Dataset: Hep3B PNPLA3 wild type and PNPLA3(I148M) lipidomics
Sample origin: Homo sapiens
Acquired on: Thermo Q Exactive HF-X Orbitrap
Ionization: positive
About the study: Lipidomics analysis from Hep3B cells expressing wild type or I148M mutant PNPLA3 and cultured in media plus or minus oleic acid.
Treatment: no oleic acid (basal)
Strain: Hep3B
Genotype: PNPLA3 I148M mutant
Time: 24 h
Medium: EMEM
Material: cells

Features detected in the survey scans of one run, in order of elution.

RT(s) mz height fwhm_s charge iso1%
1367 1066.9728 9.1e5 8 1 70
1367 780.7219 8.1e5 6 1 61
1367 1414.3331 7.2e5 6 1 102
1368 894.8843 4.0e6 6 1 60
1368 621.6187 1.8e6 6 1 48
1369 776.7275 2.5e6 6 1 59
1369 750.7119 2.2e6 7 1 71
1369 1457.3740 1.7e6 7 1 118
1369 1483.3908 9.1e5 6 1 126
1372 1021.9126 8.7e5 13 1 72
1372 1040.9571 8.6e5 5 1 85
1373 802.7426 1.4e6 7 1 62
1374 995.8974 3.3e6 7 1 70
1374 1046.9680 1.3e6 7 1 73
1374 1011.8682 9.3e5 6 1 66
1375 546.2850 7.0e5 155 - -
1375 828.7580 5.8e5 6 1 69
1378 1379.3281 6.8e6 6 1 107
1378 698.6809 1.3e6 6 1 56
1378 1384.2818 1.0e6 6 1 105
1378 663.6393 7.1e5 146 - -
1378 1362.3014 6.8e5 5 1 108
1378 1645.5723 6.7e5 5 1 105
1378 343.1725 5.0e5 182 - -
1379 691.6609 6.3e5 8 1 46
1379 1030.9744 6.2e5 13 1 87
1379 579.5354 5.7e5 6 - -
1380 969.8821 3.3e6 7 1 67
1380 1020.9515 1.4e6 7 1 63
1381 1419.3583 6.5e5 6 1 95
1383 738.7119 9.8e5 6 1 57
1383 1459.3905 5.7e5 6 1 126
1388 1004.9580 2.7e6 8 1 67
1391 1331.2498 1.4e6 6 1 103
1391 1241.0198 1.0e6 6 1 94
1393 778.7444 6.4e5 6 - -
1394 948.9297 6.9e5 10 1 79
1395 978.9419 3.0e6 7 1 67
1398 922.9155 1.4e6 5 1 70
1399 1044.9893 1.3e6 14 1 86
1401 1104.0451 1.3e6 5 1 79
1401 757.6836 1.1e6 6 1 54
1401 760.6721 6.5e5 8 - -
1401 243.2109 6.0e5 5 - -
1401 257.2264 5.2e5 5 - -
1402 1492.3703 2.5e6 6 1 104
1402 779.7400 1.2e6 8 1 58
1402 1470.3963 8.3e5 5 1 115
1402 808.7533 8.2e5 7 1 73
1405 1018.9732 7.0e6 8 1 68
1405 1281.0519 4.8e6 6 1 101
1405 778.7439 7.4e5 5 - -
1405 1513.4378 7.0e5 5 1 145
1405 1023.9294 5.2e5 6 1 77
1412 997.9127 8.5e5 6 1 66
1416 1435.3900 2.4e6 5 1 103
1416 383.3668 5.6e5 6 1 34
1416 726.7149 5.2e5 5 1 58
1418 1475.4214 6.1e5 7 1 116
1421 766.7430 5.7e5 7 1 66
1422 760.6758 4.9e5 16 - -
1424 1399.3124 5.6e5 6 1 122
1439 1047.0044 6.5e5 15 1 70
1442 1543.4844 3.3e6 5 1 118
1442 780.7588 2.5e6 7 1 62
1445 878.8139 7.1e5 4 1 43
1445 851.7878 6.6e5 5 - -
1445 904.8296 6.6e5 5 1 51
1448 285.1307 5.1e5 157 - -
1449 1020.9870 9.6e5 8 1 70
1450 271.1514 1.7e6 159 - -
1460 1496.4035 8.9e5 5 1 101
1461 1491.4526 6.1e6 5 1 108
1461 754.7431 1.6e6 7 1 58
1462 760.6753 5.5e5 18 - -
1465 234.0971 1.2e6 157 - -
1485 369.3512 6.3e5 9 1 31
1488 760.6898 7.2e5 132 - -
1489 211.1328 7.9e5 159 - -
1499 504.0406 7.4e5 12 1 18
1501 707.6053 1.3e6 208 - -
1501 217.1046 1.2e6 173 1 11
1501 441.2974 6.1e5 108 1 27
1501 707.4909 5.0e5 144 1 38
1501 213.0870 1.5e6 4 - -
1501 498.9012 6.2e5 5 - -
1501 215.1252 5.4e5 107 - -
1502 226.9516 4.8e6 5 1 3
1502 294.9390 1.3e6 5 - -
1502 362.9263 1.2e6 5 - -
1502 430.9139 1.1e6 5 - -
1502 242.9255 8.6e5 5 - -
1502 356.9094 5.4e5 6 - -
1503 288.9221 1.3e6 5 - -
1503 272.9444 9.1e5 5 1 14
1503 249.1548 9.0e5 7 1 16
1503 220.9348 7.9e5 7 - -
1503 265.1323 5.4e5 13 - -
1503 340.9319 5.1e5 5 - -
1504 230.1239 1.6e6 7 1 12
1505 211.0928 5.4e5 10 - -
1508 205.0748 5.6e5 15 - -
1509 246.1013 2.7e6 13 1 10
1510 760.5850 8.5e5 5 1 49
1510 285.2171 5.9e5 7 1 16
1511 227.0703 4.1e6 16 1 9
1511 316.0016 7.6e5 14 1 9
1517 208.0394 1.8e6 27 1 9
